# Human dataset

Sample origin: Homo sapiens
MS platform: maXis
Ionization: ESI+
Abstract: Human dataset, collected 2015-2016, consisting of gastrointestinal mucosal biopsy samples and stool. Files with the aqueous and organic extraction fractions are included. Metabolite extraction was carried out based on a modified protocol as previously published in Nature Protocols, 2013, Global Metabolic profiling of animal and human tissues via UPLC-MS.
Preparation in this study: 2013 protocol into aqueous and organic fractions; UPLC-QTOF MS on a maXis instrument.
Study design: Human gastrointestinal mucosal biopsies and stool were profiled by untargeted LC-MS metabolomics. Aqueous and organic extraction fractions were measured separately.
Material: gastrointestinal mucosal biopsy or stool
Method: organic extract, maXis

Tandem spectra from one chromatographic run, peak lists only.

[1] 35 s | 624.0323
# DOMINANT
622.029
# MINOR
540.005	477.986	558.014
# TRACE
475.993	393.970	455.985	624.032	413.976	331.952	415.971	351.959	541.008	289.941	311.946	457.981

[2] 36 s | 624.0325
# DOMINANT
622.029
# MAJOR
540.004
# MINOR
477.988	558.016
# TRACE
393.971	455.987	475.993	415.970	413.976	624.031	331.953	351.958	541.004	289.941	457.985	125.991

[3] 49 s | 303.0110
# DOMINANT
186.089	185.081
# MAJOR
221.058	108.068	223.056	187.092
# MINOR
204.030	206.029	169.065	159.077	107.061	222.057	144.864	205.038	170.070	277.065	161.887	217.109	173.031	180.887	219.043	182.914	106.073	103.927	187.151	200.879	173.128	213.101

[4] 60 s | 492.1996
# DOMINANT
172.044	285.129	190.056
# MAJOR
379.115	303.139	284.040	266.031	208.066	283.133	265.122	397.127
# MINOR
286.131	170.047	301.142	302.050	380.120	284.135	188.074	266.120	398.126	176.035	453.281	309.050	304.140	208.095	452.321	137.079	152.036

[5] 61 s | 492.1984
# DOMINANT
172.044	190.054	303.136	283.134	379.116
# MAJOR
285.128	284.038	266.029	208.065	397.124	302.053	265.118	188.055	170.049	301.140
# MINOR
191.054	150.021	173.046	398.127	152.041	286.128	295.195	305.141	136.071	452.283	284.131	246.977	316.079

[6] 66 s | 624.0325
# DOMINANT
622.029
# MAJOR
540.004
# MINOR
477.987	558.015	475.993	393.971	455.985
# TRACE
624.033	415.971	331.952	413.976	541.005	289.944	351.959	290.927	353.952	309.951	559.019	269.937	333.948	478.987	291.937	395.966

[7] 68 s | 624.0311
# DOMINANT
622.028
# MAJOR
540.005
# MINOR
477.988	558.016	455.987	393.969	475.991
# TRACE
624.030	413.975	415.972	541.006	331.954	289.943	351.959	457.983	287.946	269.934	290.928	559.023	352.944	353.953

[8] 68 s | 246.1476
# DOMINANT
136.072	170.048	151.074	152.038
# MAJOR
142.070	133.065	188.060	160.081
# MINOR
114.090	223.998	128.880	144.063	90.999	161.079	169.083	175.156	132.106	153.044	199.108	240.975	140.036	118.936	203.987	96.080	196.054	131.974	138.974	128.999

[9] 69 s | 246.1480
# DOMINANT
136.073	151.074
# MAJOR
170.047	152.041	133.066	142.069
# MINOR
188.059	160.080	199.112	114.091	132.102	203.983	188.080	206.068	160.036	221.996	205.982	97.071	222.167	157.001	156.035	155.032	203.868	118.066	154.995	143.072	153.041	160.056

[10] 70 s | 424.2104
# DOMINANT
198.043	216.054
# MAJOR
234.065	311.126
# MINOR
329.135	199.045	152.038	188.060	200.048
# TRACE
218.059	341.236	170.047	136.072	217.058	313.130	312.126	171.053	283.126	265.172	313.207	198.192	264.984	269.188	282.986	110.070	127.065	96.076	163.025

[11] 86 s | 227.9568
# DOMINANT
114.091
# MAJOR
96.080
# MINOR
118.941	107.062	145.925	97.966	171.938	101.937	154.982	139.113	185.022	135.947	169.103	117.939	149.921	115.961	116.971	128.941	136.075	211.982	151.019	90.948	128.959	167.008	96.973	118.921	142.963	172.024

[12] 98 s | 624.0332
# DOMINANT
622.029
# MINOR
540.005	477.989	558.015
# TRACE
393.970	475.993	624.033	413.975	455.986	331.953	541.007	415.971	289.942	395.963	269.935	351.959	457.982	290.928

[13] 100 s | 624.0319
# DOMINANT
622.029
# MINOR
540.005	477.989	393.970	558.015
# TRACE
455.985	475.993	624.031	413.977	541.007	351.960	415.972	331.953	289.942	269.936	290.929

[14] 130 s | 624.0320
# DOMINANT
622.029
# MINOR
540.005	477.987	558.016
# TRACE
475.993	393.970	624.033	455.985	413.974	415.970	541.007	331.952	351.961	269.935	373.962	289.942	274.934	125.991	267.941	290.926

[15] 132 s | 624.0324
# DOMINANT
622.028
# MINOR
540.005	477.987	558.015
# TRACE
475.991	393.969	455.986	415.972	331.952	413.975	624.031	541.009	351.959	457.983	559.017

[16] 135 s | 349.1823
# DOMINANT
349.182
# MAJOR
129.102
# MINOR
149.948	136.065	272.169	202.033	144.046	145.966	111.927	235.041	226.154	129.124	192.111	115.087	172.050	195.015	147.109	180.019	205.065	303.180	132.104	199.142	60.089	255.881	345.241
# TRACE
141.062	146.950	76.975

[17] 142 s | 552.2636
# DOMINANT
318.164	199.107	207.114	221.114	171.112
# MAJOR
169.097	203.100	282.142	319.164	235.106	213.083	226.155	155.081	291.112	120.079	120.065
# MINOR
351.161	240.130	400.715	303.308	217.139	322.144	181.098	255.058	257.148	364.145	244.132	259.099

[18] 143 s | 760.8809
# DOMINANT
342.128	413.165	240.135	169.096
# MAJOR
360.137	444.243	241.083	213.087	612.332	343.132	408.222	683.366	431.174	141.100	479.260	541.301	102.054	259.092
# MINOR
284.122	545.794	426.232	546.299	311.171	337.187	130.047	258.140	426.727	380.232

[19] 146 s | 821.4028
# DOMINANT
342.128	413.165	360.142
# MAJOR
169.099	213.087	316.116	414.171	640.361	241.079	298.138	472.279	741.394	276.156	258.145	259.090	381.173	399.191	431.170	317.122	197.124	343.138	543.313	324.122	544.309	641.366	571.269	496.213	328.122

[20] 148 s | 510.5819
# DOMINANT
110.072	304.164	136.075	266.120	175.118	488.281
# MAJOR
209.103	173.091	417.255	272.124	337.162	116.070	394.184	379.201	287.134	258.113	155.083	137.075	436.234	248.121	269.119	102.058	187.110	210.113	296.149	154.064	183.110	408.231

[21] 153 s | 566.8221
# DOMINANT
173.125
# MAJOR
201.119	230.109	231.096	129.100	174.126	216.128	130.045
# MINOR
120.063	212.097	213.084	248.119	187.100	147.111	371.224	197.091	387.216	228.130	487.274	110.069	101.066	469.259	202.125	228.098	254.144	181.111	185.123	372.247

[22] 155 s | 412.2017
# DOMINANT
184.069
# MAJOR
124.997	104.105
# MINOR
412.202	229.138	109.098	185.072	166.059	258.102
# TRACE
238.132	136.074	130.066	199.136	120.078	127.005	394.188	233.106	118.090	145.100	278.140	282.179	229.179	155.103	110.073	197.046	221.092	127.086	141.099

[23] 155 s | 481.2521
# DOMINANT
481.253
# MAJOR
129.099	136.074	187.109	159.088	184.067	147.115
# MINOR
156.076	120.076	130.048	173.125	110.069	143.086	283.142	311.138	153.080	301.181	160.106	227.181	349.020	411.296	298.147	137.071	326.121	127.050	146.057	175.114	386.710

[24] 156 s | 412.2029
# DOMINANT
184.070
# MAJOR
104.105
# MINOR
412.201	229.138	124.997	109.098	166.062	185.073	394.202	186.075
# TRACE
175.120	129.104	105.108	258.107	140.064	395.193	226.152	155.080	199.066	183.144	215.135	338.068	297.155	111.078	98.013	155.102	127.086	143.144

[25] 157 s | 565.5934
# DOMINANT
129.099
# MAJOR
133.082	226.113	130.086	344.121	159.086	213.082	215.135	201.084	177.109	355.164	492.292	169.096	244.090	240.130	262.134	102.053	227.103	216.098	172.102	251.144	332.124	147.073	171.111	209.087	409.203	197.128	391.189

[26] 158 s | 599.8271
# DOMINANT
129.099	233.145	155.080	120.079	266.144	441.242	183.109	169.131	353.687	438.229	217.080	199.067	311.159	197.126	110.068	243.131	215.134
# MAJOR
127.087	413.185	171.109	234.147	344.186	272.166	221.122	567.280	443.236	284.157	221.132

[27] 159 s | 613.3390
# DOMINANT
613.340
# TRACE
228.134	136.074	147.078	308.156	201.122	110.072	238.166	270.147	243.056	369.196	322.179	300.087	368.158	129.101	185.084	603.066	316.089	526.296	225.105	238.123	482.859	324.130	134.091	129.067	213.089	223.016	530.908

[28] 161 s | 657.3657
# DOMINANT
657.365
# TRACE
120.080	205.096	129.102	201.120	281.197	197.133	256.129	177.114	255.117	183.153	213.087	457.306	249.131	297.114	295.171	355.170	367.159	384.020	231.118	514.746	438.723	191.096	354.795	414.895	607.281	199.107	215.020

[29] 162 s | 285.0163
# DOMINANT
108.043	156.009
# MAJOR
130.014	92.048
# MINOR
157.011	109.046
# TRACE
132.011	184.070	158.004	219.038	93.050	285.014	131.016	110.059

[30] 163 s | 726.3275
# DOMINANT
129.100	285.016	156.009	624.980	240.127
# MAJOR
358.982	120.078	213.086	726.328	244.122	606.963	227.096	287.011	340.970	110.070	130.103	544.196	230.111	226.116	360.975	376.988	255.116	258.140	187.137	197.128	131.067	238.115	344.121
